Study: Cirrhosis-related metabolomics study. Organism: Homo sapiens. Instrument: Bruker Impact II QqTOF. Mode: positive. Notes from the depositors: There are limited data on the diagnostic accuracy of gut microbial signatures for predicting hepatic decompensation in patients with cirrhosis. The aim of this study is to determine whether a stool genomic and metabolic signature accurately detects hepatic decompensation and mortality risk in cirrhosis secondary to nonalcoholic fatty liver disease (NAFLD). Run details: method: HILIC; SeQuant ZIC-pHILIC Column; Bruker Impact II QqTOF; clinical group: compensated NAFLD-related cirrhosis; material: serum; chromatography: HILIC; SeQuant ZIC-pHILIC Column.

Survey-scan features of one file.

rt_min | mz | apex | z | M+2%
4.30 | 832.792 | 1.7e3 | - | -
4.30 | 833.387 | 1.7e3 | - | -
4.30 | 699.498 | 1.7e3 | - | -
4.30 | 804.567 | 1.7e3 | - | -
4.30 | 812.974 | 1.7e3 | - | -
4.30 | 738.522 | 1.7e3 | 3 | -
4.30 | 848.001 | 1.6e3 | - | -
4.30 | 841.796 | 1.6e3 | - | -
4.30 | 830.388 | 1.6e3 | - | -
4.30 | 859.609 | 1.6e3 | - | -
4.30 | 862.607 | 1.6e3 | - | -
4.30 | 812.180 | 1.5e3 | - | -
4.30 | 871.215 | 1.5e3 | - | -
4.30 | 694.665 | 1.4e3 | - | -
4.30 | 856.003 | 1.4e3 | - | -
4.30 | 859.208 | 1.4e3 | - | -
4.30 | 736.024 | 1.3e3 | - | -
4.30 | 847.200 | 1.3e3 | - | -
4.30 | 719.011 | 1.3e3 | - | -
4.30 | 755.703 | 1.3e3 | - | -
4.30 | 824.781 | 1.2e3 | - | -
4.30 | 751.726 | 1.2e3 | - | -
4.30 | 709.339 | 1.2e3 | - | -
4.30 | 941.663 | 1.2e3 | - | -
4.30 | 874.019 | 1.2e3 | - | -
4.30 | 689.991 | 1.2e3 | 2 | -
4.30 | 871.014 | 1.2e3 | - | -
4.30 | 938.658 | 1.1e3 | - | -
4.30 | 856.804 | 1.1e3 | - | -
4.35 | 721.683 | 1.5e3 | - | -
4.40 | 150.063 | 1.7e3 | - | -
4.40 | 549.383 | 1.4e3 | - | -
4.40 | 86.064 | 1.3e3 | - | -
4.45 | 554.401 | 1.7e3 | - | -
4.50 | 995.689 | 1.7e3 | - | -
4.50 | 496.113 | 8.2e2 | - | -
4.55 | 478.332 | 6.5e2 | - | -
4.60 | 483.371 | 2.1e3 | - | -
4.60 | 267.151 | 2.1e3 | - | -
4.60 | 963.658 | 1.6e3 | 1 | -
4.60 | 788.762 | 8.0e2 | - | -
4.65 | 284.179 | 8.4e2 | - | -
4.70 | 706.435 | 7.5e2 | - | -
4.70 | 797.775 | 6.6e2 | - | -
4.70 | 689.497 | 6.5e2 | - | -
4.74 | 787.555 | 7.2e2 | - | -
4.74 | 750.935 | 5.9e2 | - | -
4.79 | 411.258 | 1.5e3 | - | -
4.79 | 739.019 | 8.1e2 | - | -
4.79 | 745.324 | 6.5e2 | - | -
4.79 | 454.300 | 6.1e2 | - | -
4.79 | 736.017 | 6.1e2 | - | -
4.84 | 963.648 | 1.6e3 | - | -
4.84 | 125.101 | 1.5e3 | - | -
4.84 | 193.113 | 1.5e3 | - | -
4.84 | 459.257 | 9.9e2 | - | -
4.84 | 783.753 | 8.6e2 | - | -
4.84 | 496.516 | 7.7e2 | - | -
4.84 | 116.075 | 7.5e2 | - | -
4.89 | 220.124 | 2.1e3 | - | -
4.89 | 932.605 | 1.9e3 | - | -
4.89 | 601.343 | 1.7e3 | 1 | -
4.89 | 469.319 | 1.3e3 | - | -
4.89 | 437.273 | 9.2e2 | - | -
4.89 | 702.334 | 8.4e2 | - | -
4.89 | 726.844 | 7.5e2 | - | -
4.89 | 609.405 | 6.7e2 | - | -
4.89 | 684.988 | 6.0e2 | - | -
4.94 | 906.594 | 2.3e3 | - | -
4.94 | 931.597 | 1.6e3 | - | -
4.94 | 772.881 | 1.1e3 | - | -
4.94 | 804.367 | 8.5e2 | - | -
4.99 | 100.080 | 2.0e3 | - | -
4.99 | 228.201 | 1.5e3 | - | -
4.99 | 728.688 | 1.1e3 | - | -
4.99 | 583.334 | 1.0e3 | - | -
4.99 | 682.487 | 9.0e2 | - | -
4.99 | 560.343 | 8.4e2 | - | -
4.99 | 724.018 | 6.5e2 | 2 | -
4.99 | 690.152 | 6.2e2 | - | -
5.04 | 154.037 | 1.3e3 | - | -
5.04 | 958.623 | 1.0e3 | - | -
5.04 | 584.340 | 1.0e3 | - | -
5.04 | 476.285 | 8.5e2 | - | -
5.04 | 478.205 | 7.8e2 | - | -
5.08 | 954.595 | 1.6e3 | 1 | -
5.08 | 160.102 | 1.5e3 | - | -
5.08 | 907.594 | 1.2e3 | - | -
5.08 | 757.532 | 1.2e3 | - | -
5.08 | 726.348 | 1.0e3 | - | -
5.13 | 417.249 | 1.3e3 | - | -
5.13 | 709.504 | 1.3e3 | - | -
5.13 | 704.336 | 1.2e3 | - | -
5.13 | 821.775 | 1.2e3 | - | -
5.13 | 699.500 | 1.1e3 | - | -
5.13 | 758.537 | 1.1e3 | - | -
5.13 | 151.101 | 1.1e3 | - | -
5.13 | 934.625 | 1.0e3 | - | -
5.13 | 757.338 | 9.2e2 | - | -
5.13 | 689.827 | 8.8e2 | - | -
5.13 | 785.552 | 7.2e2 | - | -
5.18 | 253.134 | 1.7e3 | - | -
5.18 | 739.523 | 1.3e3 | - | -
5.18 | 743.358 | 1.2e3 | - | -
5.18 | 540.121 | 1.0e3 | - | -
5.18 | 722.008 | 9.6e2 | - | -
5.18 | 813.171 | 9.3e2 | - | -
5.23 | 777.550 | 2.2e3 | - | -
5.23 | 137.101 | 1.8e3 | - | -
5.23 | 736.025 | 1.5e3 | - | -
5.23 | 733.688 | 1.5e3 | - | -
5.23 | 762.874 | 1.3e3 | - | -
5.23 | 748.857 | 1.1e3 | - | -
5.23 | 125.076 | 1.1e3 | - | -
5.23 | 790.060 | 1.1e3 | - | -
5.23 | 774.947 | 1.1e3 | - | -
5.23 | 767.883 | 1.0e3 | - | -
5.23 | 894.831 | 1.0e3 | - | -
5.23 | 760.368 | 9.5e2 | 3 | -
5.23 | 694.828 | 8.8e2 | - | -
5.28 | 581.248 | 2.1e3 | - | -
5.28 | 743.527 | 1.9e3 | - | -
5.28 | 683.266 | 1.8e3 | - | -
5.28 | 541.119 | 1.6e3 | - | -
5.28 | 794.897 | 1.3e3 | - | -
5.28 | 868.212 | 1.3e3 | - | -
5.28 | 680.486 | 1.3e3 | - | -
5.28 | 724.183 | 1.2e3 | - | -
5.28 | 842.596 | 1.1e3 | - | -
5.28 | 876.826 | 1.1e3 | - | -
5.28 | 814.241 | 1.1e3 | - | -
5.28 | 724.345 | 1.1e3 | - | -
5.28 | 714.176 | 1.1e3 | - | -
5.28 | 870.813 | 1.1e3 | - | -
5.28 | 699.831 | 1.0e3 | - | -
5.28 | 821.979 | 9.3e2 | - | -
5.28 | 692.164 | 8.7e2 | - | -
5.33 | 114.071 | 2.1e3 | - | -
5.33 | 582.254 | 1.6e3 | - | -
5.33 | 741.193 | 1.5e3 | - | -
5.33 | 195.128 | 1.5e3 | - | -
5.33 | 765.374 | 1.5e3 | 2 | -
5.33 | 755.529 | 1.4e3 | - | -
5.33 | 726.681 | 1.4e3 | - | -
5.33 | 738.361 | 1.4e3 | - | -
5.33 | 731.355 | 1.4e3 | 3 | -
5.33 | 801.363 | 1.4e3 | - | -
5.33 | 847.793 | 1.4e3 | - | -
5.33 | 842.194 | 1.4e3 | - | -
5.33 | 775.379 | 1.3e3 | - | -
5.33 | 779.888 | 1.3e3 | - | -
5.33 | 809.378 | 1.2e3 | - | -
5.33 | 806.740 | 1.2e3 | - | -
5.33 | 812.384 | 1.2e3 | - | -
5.33 | 788.549 | 1.2e3 | - | -
5.33 | 711.674 | 9.5e2 | - | -
5.38 | 856.405 | 1.6e3 | - | -
5.38 | 763.208 | 1.5e3 | - | -
5.38 | 760.698 | 1.5e3 | - | -
5.38 | 728.515 | 1.5e3 | 2 | -
5.38 | 746.023 | 1.5e3 | 2 | -
5.38 | 738.522 | 1.4e3 | 2 | -
5.38 | 769.141 | 1.4e3 | - | -
5.38 | 767.714 | 1.4e3 | - | -
5.38 | 714.342 | 1.4e3 | - | -
5.38 | 812.972 | 1.4e3 | - | -
5.38 | 839.587 | 1.3e3 | - | -
5.38 | 740.521 | 1.3e3 | 2 | -
5.38 | 784.887 | 1.3e3 | 3 | -
5.38 | 782.388 | 1.3e3 | 2 | -
5.38 | 811.906 | 1.3e3 | - | -
5.38 | 729.184 | 1.3e3 | 3 | -
5.38 | 841.798 | 1.2e3 | - | -
5.38 | 877.018 | 1.2e3 | - | -
5.38 | 787.389 | 1.2e3 | 3 | -
5.38 | 818.772 | 1.2e3 | - | -
5.38 | 874.018 | 1.2e3 | - | -
5.38 | 804.165 | 1.1e3 | - | -
5.38 | 748.034 | 1.1e3 | 3 | -
5.38 | 792.063 | 1.1e3 | 3 | -
5.38 | 820.979 | 1.1e3 | - | -
5.38 | 777.378 | 1.1e3 | 3 | -
5.38 | 879.825 | 1.1e3 | - | -
5.38 | 831.578 | 1.0e3 | - | -
5.38 | 711.839 | 1.0e3 | - | -
5.38 | 757.868 | 1.0e3 | 3 | -
5.43 | 789.558 | 2.2e3 | 2 | -
5.43 | 719.509 | 2.0e3 | - | -
5.43 | 302.109 | 2.0e3 | - | -
5.43 | 853.599 | 1.9e3 | - | -
5.43 | 804.566 | 1.9e3 | - | -
5.43 | 856.602 | 1.9e3 | - | -
5.43 | 733.855 | 1.9e3 | - | -
5.43 | 755.703 | 1.7e3 | 3 | -
5.43 | 794.561 | 1.7e3 | - | -
5.43 | 923.652 | 1.6e3 | - | -
5.43 | 836.188 | 1.6e3 | - | -
5.43 | 827.584 | 1.6e3 | 1 | -
5.43 | 841.993 | 1.6e3 | - | -
5.43 | 871.212 | 1.5e3 | - | -
